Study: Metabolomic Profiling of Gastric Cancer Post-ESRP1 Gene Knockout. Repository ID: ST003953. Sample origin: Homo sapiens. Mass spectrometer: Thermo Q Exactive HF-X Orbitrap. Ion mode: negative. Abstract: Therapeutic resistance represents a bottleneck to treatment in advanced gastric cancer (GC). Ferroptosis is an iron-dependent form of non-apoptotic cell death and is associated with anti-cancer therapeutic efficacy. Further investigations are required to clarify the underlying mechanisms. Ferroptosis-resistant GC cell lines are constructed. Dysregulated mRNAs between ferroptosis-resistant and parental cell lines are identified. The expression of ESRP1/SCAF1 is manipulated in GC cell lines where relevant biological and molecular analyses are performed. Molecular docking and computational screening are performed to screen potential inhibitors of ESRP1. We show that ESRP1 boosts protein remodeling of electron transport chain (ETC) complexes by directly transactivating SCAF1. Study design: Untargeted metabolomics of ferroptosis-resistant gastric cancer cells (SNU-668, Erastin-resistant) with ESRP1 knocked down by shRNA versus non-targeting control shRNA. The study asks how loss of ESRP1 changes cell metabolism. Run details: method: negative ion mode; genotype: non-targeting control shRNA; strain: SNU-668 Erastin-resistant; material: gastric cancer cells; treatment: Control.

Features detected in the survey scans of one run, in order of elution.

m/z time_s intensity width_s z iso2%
381.1396 81 2.9e5 2 - -
237.0878 81 2.9e5 2 - -
571.1295 81 2.7e5 2 - -
388.1831 81 2.7e5 2 - -
128.0343 82 1.3e6 13 - -
160.0430 82 3.0e5 3 - -
80.9738 82 3.7e6 4 - -
332.1459 82 6.1e5 2 - -
155.8647 82 9.0e5 9 - -
391.9381 82 2.8e5 3 - -
96.9721 82 2.7e5 4 - -
132.9453 83 2.2e6 2 - -
251.0783 83 5.5e5 4 - -
80.9738 83 3.6e6 1 - -
164.8353 83 1.7e6 23 1 -
134.8640 83 3.5e5 25 - -
199.8044 84 2.5e6 7 - -
96.9507 84 6.1e5 4 - -
96.9659 84 4.8e5 2 - -
115.0390 84 4.7e5 7 - -
462.0662 84 2.4e6 5 1 6
153.8677 84 1.3e6 10 - -
484.0480 84 6.4e5 4 1 -
158.8459 84 4.0e5 23 - -
132.9453 84 2.1e6 5 - -
230.5294 84 3.8e5 3 - -
201.8015 84 6.3e5 7 - -
293.0545 85 1.1e6 4 1 31
132.8669 85 5.0e5 27 - -
257.0777 86 4.9e5 5 - -
130.8883 86 3.7e5 22 - -
90.0266 86 1.4e6 6 - -
104.9528 87 1.8e6 4 - -
205.8391 87 1.6e6 16 - -
158.9777 87 1.0e6 5 - -
108.9009 87 2.4e6 7 - -
110.9250 87 3.0e5 18 - -
142.9143 88 2.9e5 17 - -
131.0340 88 6.9e5 5 - -
628.0550 88 4.6e5 31 - -
128.8911 88 3.5e5 22 - -
132.9453 88 1.5e6 23 - -
91.0190 89 5.9e5 1 - -
96.9210 90 1.0e6 22 - -
174.0012 90 4.0e5 12 - -
80.9738 90 2.9e6 3 - -
132.0292 90 1.5e6 3 - -
158.9777 91 1.3e6 4 - -
96.9510 91 4.5e5 2 - -
209.8333 92 4.9e5 15 - -
207.8362 92 1.5e6 16 - -
104.9528 93 1.6e6 13 - -
182.9465 93 2.7e5 13 - -
132.0292 93 1.4e6 2 - -
257.8189 93 5.2e5 15 - -
215.8680 93 5.0e5 18 - -
158.9777 93 1.4e6 2 - -
215.8858 93 5.8e5 16 - -
90.0266 93 1.7e6 8 - -
213.8887 93 9.0e5 16 - -
255.8220 93 5.6e5 15 - -
96.9860 94 4.2e5 3 - -
157.0110 94 1.6e6 29 - -
217.8651 94 3.5e5 18 - -
159.8592 95 5.8e5 17 - -
243.9678 95 3.7e5 13 - -
157.8621 95 8.4e5 18 - -
132.0292 95 1.4e6 3 1 -
128.0343 96 1.3e6 6 - -
146.9696 96 3.2e5 17 - -
158.9777 96 1.5e6 3 - -
187.0413 96 7.2e5 17 - -
168.8354 96 3.5e5 11 - -
163.8393 96 3.3e5 23 - -
96.9509 96 4.0e5 4 - -
131.0816 97 7.6e5 7 - -
201.0375 97 6.6e5 15 - -
283.0683 97 3.8e6 8 1 -
171.9462 97 7.3e5 26 - -
341.0267 97 4.9e5 9 - -
130.0864 97 2.0e6 12 - -
89.0074 98 7.9e5 2 - -
90.0266 98 1.5e6 6 - -
170.8325 98 4.3e5 24 - -
331.9414 98 3.1e5 5 - -
134.8937 98 1.5e6 14 - -
89.0385 98 7.5e5 2 - -
295.0933 98 4.0e5 7 - -
192.9753 98 3.2e5 17 - -
131.0816 98 8.4e5 21 - -
329.9445 99 3.2e5 6 - -
132.0292 99 1.4e6 13 - -
265.0228 99 3.2e5 9 - -
172.8295 99 2.8e5 12 - -
89.0079 100 7.5e5 2 - -
283.0826 100 4.6e5 7 - -
243.0354 100 2.9e5 8 - -
89.0383 100 7.2e5 1 - -
263.0257 100 4.2e5 9 - -
294.9755 100 3.4e5 6 - -
281.1166 100 3.1e5 7 - -
171.0072 101 4.1e5 15 - -
128.0343 101 1.4e6 4 - -
89.0394 101 6.3e5 1 - -
273.0546 101 5.4e5 8 1 48
89.0201 101 3.1e5 6 - -
96.9869 101 3.0e5 4 - -
227.0613 101 1.2e6 8 - -
117.0547 101 2.9e5 9 - -
152.0757 101 5.1e5 8 - -
229.0584 101 4.5e5 8 - -
168.0960 101 3.2e5 8 - -
237.0902 101 1.9e6 9 1 -
89.0079 101 7.0e5 2 - -
96.9508 101 3.5e5 6 - -
253.0642 102 3.8e5 8 - -
89.0394 102 6.6e5 1 - -
281.0358 102 4.9e5 17 - -
289.9443 103 3.7e5 13 - -
89.0384 103 6.4e5 2 - -
115.0198 103 3.7e5 13 - -
331.1620 103 3.0e5 9 - -
356.1638 103 2.7e5 6 1 -
224.0270 104 6.9e5 8 - -
133.0133 104 8.5e5 18 - -
223.0332 104 2.7e5 8 - -
270.0204 104 3.9e5 10 - -
336.0104 104 2.8e5 10 - -
232.0588 104 3.6e6 8 - -
128.9586 104 1.2e6 4 - -
268.0232 104 7.9e5 13 - -
238.0039 104 4.3e5 9 - -
176.0380 104 3.4e5 8 - -
222.0299 105 2.3e6 8 - -
80.9738 105 1.9e6 2 - -
104.9528 105 1.6e6 3 - -
147.0443 105 9.2e5 9 - -
248.0328 105 7.5e5 9 - -
243.0620 105 7.0e5 13 - -
257.9943 105 5.1e5 14 1 -
249.0491 105 3.4e5 7 - -
164.9563 105 1.4e6 12 - -
276.0851 105 5.7e5 7 - -
278.0519 106 7.1e5 10 - -
284.0303 106 3.1e5 8 - -
89.0078 106 6.0e5 2 - -
300.0465 106 3.8e5 8 - -
351.1322 106 3.6e5 7 - -
80.9738 106 1.9e6 2 - -
233.0621 106 4.8e5 7 - -
259.9915 106 4.4e5 13 - -
92.0243 107 3.0e5 13 - -
104.9528 107 1.4e6 2 - -
158.9777 108 1.7e6 12 - -
146.9651 108 3.1e5 20 - -
160.9347 109 4.9e5 18 - -
326.9101 110 3.7e5 4 - -
292.9426 110 3.0e5 7 - -
170.8325 110 4.0e5 4 - -
131.0452 111 1.1e6 6 - -
324.9130 111 4.6e5 3 - -
136.8907 111 4.6e5 8 - -
104.0342 111 7.5e5 9 - -
80.9737 112 1.9e6 1 - -
89.0079 112 6.0e5 3 - -
131.0452 112 1.1e6 1 - -
158.9777 112 2.0e6 5 - -
155.8646 112 6.8e5 13 - -
89.0393 112 6.2e5 3 - -
132.0292 113 1.4e6 4 - -
89.0077 113 5.9e5 2 - -
131.0452 114 1.3e6 4 - -
153.8677 114 1.1e6 13 - -
145.0609 114 7.3e5 33 - -
132.0292 115 1.6e6 2 - -
132.9453 115 1.3e6 5 - -
156.8945 115 3.2e5 38 - -
80.9738 116 2.0e6 3 - -
102.9557 116 1.8e6 8 - -
92.9271 116 2.7e6 1 - -
89.0396 117 4.9e5 1 - -
190.8917 117 3.0e5 16 - -
200.9206 118 4.2e5 20 - -
89.0385 118 6.6e5 2 - -
132.9453 119 1.3e6 4 - -
154.8976 119 3.6e5 34 - -
82.9708 120 9.1e5 14 - -
140.0109 120 2.7e5 4 - -
80.9738 120 2.0e6 3 - -
108.9008 120 4.7e5 2 - -
201.8014 120 2.2e6 80 - -
148.9488 120 2.0e6 38 - -
154.9148 120 2.7e5 18 - -
210.9495 120 3.8e5 27 - -
108.9008 122 3.9e5 1 - -
80.9738 122 1.9e6 6 - -
82.9708 122 8.0e5 2 - -
249.8657 122 2.7e5 22 - -
133.0133 123 5.5e5 21 - -
157.8621 123 1.6e6 230 - -
